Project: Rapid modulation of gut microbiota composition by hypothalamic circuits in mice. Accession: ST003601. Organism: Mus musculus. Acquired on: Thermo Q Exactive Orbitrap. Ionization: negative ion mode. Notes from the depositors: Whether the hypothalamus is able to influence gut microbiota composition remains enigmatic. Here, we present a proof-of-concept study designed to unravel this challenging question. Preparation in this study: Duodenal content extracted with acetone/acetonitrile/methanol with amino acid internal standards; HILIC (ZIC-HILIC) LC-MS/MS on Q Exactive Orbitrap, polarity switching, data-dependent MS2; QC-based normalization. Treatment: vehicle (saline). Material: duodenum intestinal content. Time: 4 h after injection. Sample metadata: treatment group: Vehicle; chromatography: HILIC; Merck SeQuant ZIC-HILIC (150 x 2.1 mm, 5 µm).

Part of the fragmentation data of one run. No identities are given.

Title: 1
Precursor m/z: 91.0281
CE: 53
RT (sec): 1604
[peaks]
51.1922(983)
85.2237(999)

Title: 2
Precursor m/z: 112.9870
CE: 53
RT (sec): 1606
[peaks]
68.9959(999)
91.9899(22)
112.9871(30)

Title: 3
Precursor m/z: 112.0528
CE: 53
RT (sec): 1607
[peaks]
51.4835(88)
59.1587(86)
66.2960(107)
67.9327(86)
76.7552(94)
77.6340(101)
78.2311(87)
88.1857(97)
98.6632(92)
112.0533(999)

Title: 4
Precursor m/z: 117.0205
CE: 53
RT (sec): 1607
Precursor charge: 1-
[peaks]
51.6386(107)
59.3401(125)
73.0298(999)
79.3405(137)
85.3793(119)
99.9270(500)
117.0206(330)

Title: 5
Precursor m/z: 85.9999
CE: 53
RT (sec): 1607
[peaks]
72.5473(150)
86.0002(999)

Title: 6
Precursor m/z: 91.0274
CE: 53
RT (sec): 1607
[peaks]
53.9830(779)
57.9507(831)
68.0047(907)
68.9394(974)
76.9276(784)
79.9264(999)
83.0543(981)
83.0591(897)
86.9489(804)

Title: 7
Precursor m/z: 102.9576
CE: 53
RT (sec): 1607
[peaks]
60.1086(428)
91.9895(999)
91.9945(734)
92.2806(559)

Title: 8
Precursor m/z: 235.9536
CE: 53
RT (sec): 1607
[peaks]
61.9883(999)
108.0265(46)
136.0473(49)
137.8406(53)
194.2237(62)

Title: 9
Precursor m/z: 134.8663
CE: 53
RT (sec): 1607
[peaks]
65.0146(457)
66.0098(233)
75.9882(86)
89.0253(185)
91.9917(89)
92.0263(999)
100.9435(76)
134.8669(794)

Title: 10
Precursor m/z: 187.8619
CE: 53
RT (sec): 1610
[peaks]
61.9883(999)
141.8695(633)
159.8800(445)
187.8622(67)

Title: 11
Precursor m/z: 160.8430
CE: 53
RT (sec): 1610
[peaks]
89.0745(18)
91.9904(38)
107.9168(20)
116.0465(20)
124.9792(21)
150.0929(22)
160.8436(999)

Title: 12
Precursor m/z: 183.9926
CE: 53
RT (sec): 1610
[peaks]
57.9758(104)
68.9959(999)
69.9993(484)
91.9927(116)
112.9870(138)
113.9905(162)
138.9376(51)

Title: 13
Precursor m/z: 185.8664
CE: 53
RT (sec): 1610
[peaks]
53.9209(52)
61.9884(999)
139.8742(604)
157.8852(334)
162.1149(62)

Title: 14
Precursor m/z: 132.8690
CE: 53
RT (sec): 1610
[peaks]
68.9958(999)
71.0141(183)
75.8817(84)
115.0050(140)
132.8694(961)

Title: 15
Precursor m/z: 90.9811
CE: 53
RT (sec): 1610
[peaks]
53.2433(900)
54.3647(854)
54.7030(999)
55.4938(940)
71.5648(956)

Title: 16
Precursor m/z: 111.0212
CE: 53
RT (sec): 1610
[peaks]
52.6154(423)
56.2376(435)
59.4654(498)
65.5532(522)
78.9597(865)
89.6870(482)
103.1078(490)
111.0215(999)

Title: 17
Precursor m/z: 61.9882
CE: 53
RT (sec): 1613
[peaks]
61.9884(999)

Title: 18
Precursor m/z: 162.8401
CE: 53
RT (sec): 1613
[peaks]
59.0383(27)
61.9885(297)
81.0198(22)
95.0069(28)
111.8790(26)
162.8406(999)

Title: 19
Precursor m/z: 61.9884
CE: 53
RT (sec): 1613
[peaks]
61.9884(999)

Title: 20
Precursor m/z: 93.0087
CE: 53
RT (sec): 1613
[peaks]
54.9870(311)
65.0147(474)
93.0102(999)

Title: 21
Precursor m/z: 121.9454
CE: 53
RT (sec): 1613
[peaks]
51.3464(37)
59.8853(45)
61.1902(43)
61.9883(999)
66.9473(44)
75.6214(45)
86.1491(43)
102.3472(48)

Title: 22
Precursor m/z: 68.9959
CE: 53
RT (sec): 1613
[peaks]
50.0745(835)
57.1113(999)
65.1395(914)
65.4694(859)

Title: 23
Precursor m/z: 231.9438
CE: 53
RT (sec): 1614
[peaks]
61.9884(999)
67.8966(32)
96.0437(31)
99.9269(148)
117.8645(38)
146.9679(36)
168.9229(32)

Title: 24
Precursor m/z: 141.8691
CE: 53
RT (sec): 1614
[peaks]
53.1841(686)
64.4654(764)
95.3675(840)
104.8080(798)
141.8696(999)

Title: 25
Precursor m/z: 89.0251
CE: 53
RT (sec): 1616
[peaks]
79.0461(29)
83.5401(24)
89.0252(999)

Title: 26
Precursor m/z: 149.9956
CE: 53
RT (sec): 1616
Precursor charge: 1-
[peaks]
52.2805(397)
66.8617(394)
68.3463(356)
149.9956(999)

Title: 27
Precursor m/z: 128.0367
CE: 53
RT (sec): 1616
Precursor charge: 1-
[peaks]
64.6850(65)
74.2518(80)
77.2544(76)
91.9916(119)
128.0371(999)

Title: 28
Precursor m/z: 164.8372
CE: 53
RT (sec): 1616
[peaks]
78.9594(63)
89.1511(61)
91.9919(119)
125.7964(63)
130.5379(72)
164.8374(999)

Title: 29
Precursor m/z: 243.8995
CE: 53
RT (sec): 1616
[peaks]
61.9884(999)
64.0828(26)
86.9234(33)
91.9903(72)
95.1129(27)
228.9362(41)

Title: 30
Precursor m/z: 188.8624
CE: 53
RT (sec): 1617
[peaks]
61.9883(999)
62.9856(69)
91.9897(130)
124.8931(178)
142.8701(241)
160.8807(178)

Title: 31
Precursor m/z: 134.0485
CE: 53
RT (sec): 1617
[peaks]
92.0260(284)
107.0377(721)
126.8337(245)
134.0486(999)

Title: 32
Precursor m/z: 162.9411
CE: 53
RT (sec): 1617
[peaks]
50.6789(71)
55.2016(70)
61.9883(999)
68.1806(69)
69.4230(73)
74.1727(66)
91.9898(116)

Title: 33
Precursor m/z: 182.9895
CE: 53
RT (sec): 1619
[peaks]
68.9959(999)
112.9872(251)

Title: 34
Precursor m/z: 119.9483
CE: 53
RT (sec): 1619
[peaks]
61.9884(999)

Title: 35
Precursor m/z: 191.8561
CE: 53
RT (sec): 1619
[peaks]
53.9257(33)
61.9883(999)
77.0525(41)
145.8638(539)
163.8740(353)
191.8576(58)

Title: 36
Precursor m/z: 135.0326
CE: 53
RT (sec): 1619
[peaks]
65.0145(366)
66.0098(160)
89.0254(87)
89.9558(67)
92.0262(999)
106.9766(65)
135.0329(652)

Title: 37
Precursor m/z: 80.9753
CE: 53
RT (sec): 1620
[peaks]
51.7765(959)
71.0016(999)

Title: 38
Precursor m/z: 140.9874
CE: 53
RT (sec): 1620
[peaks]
50.9254(846)
56.6464(727)
60.6401(999)
70.2050(980)
90.1498(965)

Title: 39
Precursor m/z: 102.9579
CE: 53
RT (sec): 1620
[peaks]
61.9884(999)

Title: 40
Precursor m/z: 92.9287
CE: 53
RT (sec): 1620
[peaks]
54.3449(573)
62.9831(543)
65.0147(999)
68.5253(609)
69.3715(701)
82.7610(584)
